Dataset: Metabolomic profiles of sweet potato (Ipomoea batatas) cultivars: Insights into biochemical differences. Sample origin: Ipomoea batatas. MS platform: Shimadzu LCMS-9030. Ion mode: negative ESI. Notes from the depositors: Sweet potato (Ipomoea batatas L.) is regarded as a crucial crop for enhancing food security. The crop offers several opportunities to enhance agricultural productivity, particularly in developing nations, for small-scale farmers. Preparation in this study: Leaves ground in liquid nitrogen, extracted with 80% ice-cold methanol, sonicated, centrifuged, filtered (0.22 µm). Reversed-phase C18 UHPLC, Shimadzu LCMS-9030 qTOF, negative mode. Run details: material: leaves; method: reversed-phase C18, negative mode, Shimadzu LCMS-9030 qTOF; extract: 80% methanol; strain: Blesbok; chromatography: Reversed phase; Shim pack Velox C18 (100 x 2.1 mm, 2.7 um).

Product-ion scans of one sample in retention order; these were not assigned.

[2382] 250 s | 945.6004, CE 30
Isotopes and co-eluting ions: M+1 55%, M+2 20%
267.091 <10000>

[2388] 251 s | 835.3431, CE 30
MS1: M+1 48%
161.043 <644>
416.990 <1981>
666.233 <2351>
727.301 <1512>
771.289 <6362>
773.981 <269>
803.316 <10000>
835.344 <3472>

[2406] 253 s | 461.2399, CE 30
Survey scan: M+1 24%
137.023 <10000>

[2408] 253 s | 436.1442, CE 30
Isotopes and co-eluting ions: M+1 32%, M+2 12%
164.071 <10000>

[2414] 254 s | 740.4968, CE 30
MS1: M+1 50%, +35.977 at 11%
617.170 <5908>
740.495 <10000>

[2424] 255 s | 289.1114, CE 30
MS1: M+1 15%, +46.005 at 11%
172.054 <5815>
289.113 <10000>

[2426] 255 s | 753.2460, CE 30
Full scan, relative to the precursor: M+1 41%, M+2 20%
518.196 <958>
550.220 <890>
565.245 <1757>
591.269 <1198>
616.161 <5796>
630.177 <2338>
641.264 <1302>
677.228 <745>
721.221 <2598>
753.245 <10000>

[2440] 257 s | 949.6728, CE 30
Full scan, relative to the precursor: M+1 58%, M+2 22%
903.667 <10000>
903.870 <261>
949.676 <1189>

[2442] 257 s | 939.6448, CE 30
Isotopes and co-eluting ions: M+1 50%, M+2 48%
903.674 <326>
939.645 <10000>

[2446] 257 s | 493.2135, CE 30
113.022 <532>
133.028 <1434>
135.046 <851>
161.024 <10000>
179.035 <903>
315.180 <1108>
447.220 <690>
493.208 <2262>

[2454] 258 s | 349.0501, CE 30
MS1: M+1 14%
174.003 <1020>
188.018 <1409>
201.997 <1613>
218.028 <975>
230.029 <1054>
234.023 <10000>
247.031 <1262>
248.039 <986>
250.057 <975>
262.055 <1016>

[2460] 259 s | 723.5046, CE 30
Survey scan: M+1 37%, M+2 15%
451.329 <203>
677.498 <10000>
677.637 <285>

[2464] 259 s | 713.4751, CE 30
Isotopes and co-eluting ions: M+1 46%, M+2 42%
614.837 <133>
677.498 <679>
713.477 <10000>

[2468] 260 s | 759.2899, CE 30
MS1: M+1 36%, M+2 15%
365.118 <916>
516.217 <1381>
546.186 <2487>
560.206 <3772>
592.237 <1931>
607.257 <2710>
639.287 <4534>
651.251 <1243>
683.272 <10000>
715.299 <2498>

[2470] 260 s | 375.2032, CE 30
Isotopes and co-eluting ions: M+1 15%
125.022 <10000>

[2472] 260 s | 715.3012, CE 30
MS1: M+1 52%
516.220 <2119>
546.191 <6652>
547.238 <3441>
560.206 <5248>
592.231 <3292>
607.264 <3280>
639.282 <7396>
651.248 <2361>
683.275 <10000>
715.308 <2348>

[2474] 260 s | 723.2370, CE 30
432.857 <391>
451.325 <388>
489.185 <341>
520.210 <604>
528.147 <1276>
611.251 <355>
677.500 <10000>
677.668 <296>
723.235 <4751>

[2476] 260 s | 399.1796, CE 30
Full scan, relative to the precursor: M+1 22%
181.119 <360>
199.134 <10000>
199.249 <261>

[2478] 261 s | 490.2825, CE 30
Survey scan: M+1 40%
109.476 <505>
180.067 <10000>
490.282 <6943>

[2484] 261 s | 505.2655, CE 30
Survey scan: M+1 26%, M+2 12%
223.135 <10000>

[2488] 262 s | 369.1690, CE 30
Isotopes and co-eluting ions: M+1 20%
201.149 <10000>

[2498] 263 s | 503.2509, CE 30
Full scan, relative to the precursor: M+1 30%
173.047 <10000>

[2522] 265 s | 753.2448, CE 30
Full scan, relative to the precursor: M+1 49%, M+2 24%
536.207 <743>
565.246 <782>
609.226 <1036>
616.159 <5269>
630.178 <2676>
641.260 <892>
649.379 <580>
753.246 <10000>

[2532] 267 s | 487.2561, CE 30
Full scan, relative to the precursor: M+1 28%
161.022 <10000>

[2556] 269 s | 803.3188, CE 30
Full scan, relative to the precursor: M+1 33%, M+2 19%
315.176 <666>
357.189 <698>
771.290 <10000>
803.311 <2307>

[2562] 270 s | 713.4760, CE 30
115.039 <533>
387.240 <813>
544.162 <523>
549.292 <3805>
567.299 <772>
695.352 <1935>
713.474 <10000>

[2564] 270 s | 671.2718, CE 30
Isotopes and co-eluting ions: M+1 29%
458.169 <959>
502.164 <10000>
517.187 <1382>
534.188 <1987>
563.231 <1470>
595.260 <580>
603.289 <1760>
639.246 <2788>

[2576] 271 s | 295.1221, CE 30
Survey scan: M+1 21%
215.165 <10000>

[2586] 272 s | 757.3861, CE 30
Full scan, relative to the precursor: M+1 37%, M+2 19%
495.624 <351>
593.326 <1492>
757.389 <10000>

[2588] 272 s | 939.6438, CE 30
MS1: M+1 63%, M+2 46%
939.645 <10000>

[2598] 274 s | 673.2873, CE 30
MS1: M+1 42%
459.177 <2764>
518.194 <9541>
550.232 <4167>
565.242 <10000>
641.260 <6973>

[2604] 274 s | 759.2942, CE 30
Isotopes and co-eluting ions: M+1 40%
560.203 <10000>
592.233 <7402>
683.277 <8667>

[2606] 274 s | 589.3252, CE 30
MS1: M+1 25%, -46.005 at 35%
161.024 <9268>
543.321 <10000>

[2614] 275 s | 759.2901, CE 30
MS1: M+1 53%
546.181 <2561>
560.203 <10000>
592.229 <6025>
607.254 <3728>
683.279 <4346>

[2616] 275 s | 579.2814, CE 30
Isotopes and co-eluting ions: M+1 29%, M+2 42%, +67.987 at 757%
161.024 <10000>
579.280 <8047>

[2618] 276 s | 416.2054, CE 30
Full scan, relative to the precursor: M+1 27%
147.045 <3999>
164.072 <10000>
165.076 <1467>

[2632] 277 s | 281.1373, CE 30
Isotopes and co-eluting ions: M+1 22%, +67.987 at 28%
183.139 <10000>
213.148 <9648>

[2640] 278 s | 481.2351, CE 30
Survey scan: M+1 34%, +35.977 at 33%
164.073 <8574>
272.166 <10000>
481.234 <8066>

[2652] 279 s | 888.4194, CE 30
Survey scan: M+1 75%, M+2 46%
213.148 <1350>
503.395 <540>
888.416 <10000>

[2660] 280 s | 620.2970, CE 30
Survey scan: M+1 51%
135.045 <1274>
183.017 <955>
203.083 <6401>
206.083 <2595>
245.094 <2612>
413.206 <1975>
620.302 <10000>

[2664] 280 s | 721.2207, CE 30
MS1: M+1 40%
201.015 <918>
302.929 <436>
565.245 <2573>
609.234 <2285>
721.220 <10000>

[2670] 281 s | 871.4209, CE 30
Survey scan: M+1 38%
694.860 <299>
697.371 <3621>
871.424 <10000>

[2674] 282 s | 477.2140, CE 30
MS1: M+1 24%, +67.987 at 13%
161.024 <10000>
477.213 <2079>

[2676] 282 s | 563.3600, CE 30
133.029 <584>
135.045 <579>
161.024 <10000>
161.097 <288>
179.035 <1188>
477.214 <554>
519.225 <5674>

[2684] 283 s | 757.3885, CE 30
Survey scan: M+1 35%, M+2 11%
551.312 <790>
611.323 <470>
697.363 <416>
739.375 <663>
757.387 <10000>

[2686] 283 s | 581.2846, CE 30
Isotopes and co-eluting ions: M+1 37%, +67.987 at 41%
164.072 <1990>
206.082 <4202>
374.200 <1339>
563.277 <2383>
581.288 <10000>

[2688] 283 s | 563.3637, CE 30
133.029 <633>
135.045 <570>
161.024 <10000>
161.101 <290>
179.035 <1578>
477.214 <543>
519.225 <5034>

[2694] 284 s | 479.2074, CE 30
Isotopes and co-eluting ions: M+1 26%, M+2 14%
161.024 <1654>
162.027 <1135>
163.028 <1052>
267.196 <10000>
275.161 <1021>
293.178 <3557>
311.186 <2271>

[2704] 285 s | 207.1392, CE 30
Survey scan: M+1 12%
207.138 <10000>

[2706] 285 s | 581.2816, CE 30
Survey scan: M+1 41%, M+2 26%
164.072 <8521>
206.082 <7622>
581.287 <10000>

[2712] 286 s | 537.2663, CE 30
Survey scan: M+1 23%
164.070 <2622>
179.036 <2174>
201.017 <2411>
330.172 <1531>
335.074 <1151>
375.070 <10000>
537.261 <2394>

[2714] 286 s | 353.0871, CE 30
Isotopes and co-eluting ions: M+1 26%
191.056 <10000>

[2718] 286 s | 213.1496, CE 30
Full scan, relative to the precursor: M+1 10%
158.185 <10000>

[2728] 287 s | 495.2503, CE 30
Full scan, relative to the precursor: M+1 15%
161.022 <4238>
164.071 <8862>
238.132 <1428>
286.179 <10000>
433.247 <3923>
495.253 <7432>

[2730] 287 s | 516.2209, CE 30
135.044 <2382>
161.026 <3567>
173.046 <10000>
179.035 <6646>
180.038 <3962>
191.056 <6987>
243.199 <677>
354.090 <2416>

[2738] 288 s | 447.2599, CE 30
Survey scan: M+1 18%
201.605 <10000>
351.433 <9341>

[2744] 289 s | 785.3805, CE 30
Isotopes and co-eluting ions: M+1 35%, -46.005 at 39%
431.269 <3633>
593.317 <10000>
739.373 <7812>

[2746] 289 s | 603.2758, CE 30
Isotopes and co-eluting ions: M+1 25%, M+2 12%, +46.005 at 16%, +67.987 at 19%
161.024 <8906>
164.075 <1536>
170.062 <607>
206.082 <3599>
228.063 <1028>
374.197 <2874>
603.278 <10000>

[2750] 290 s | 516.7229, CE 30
173.046 <10000>

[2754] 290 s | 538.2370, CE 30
161.022 <5182>
164.071 <9539>
173.045 <10000>
331.176 <9175>
375.070 <7409>
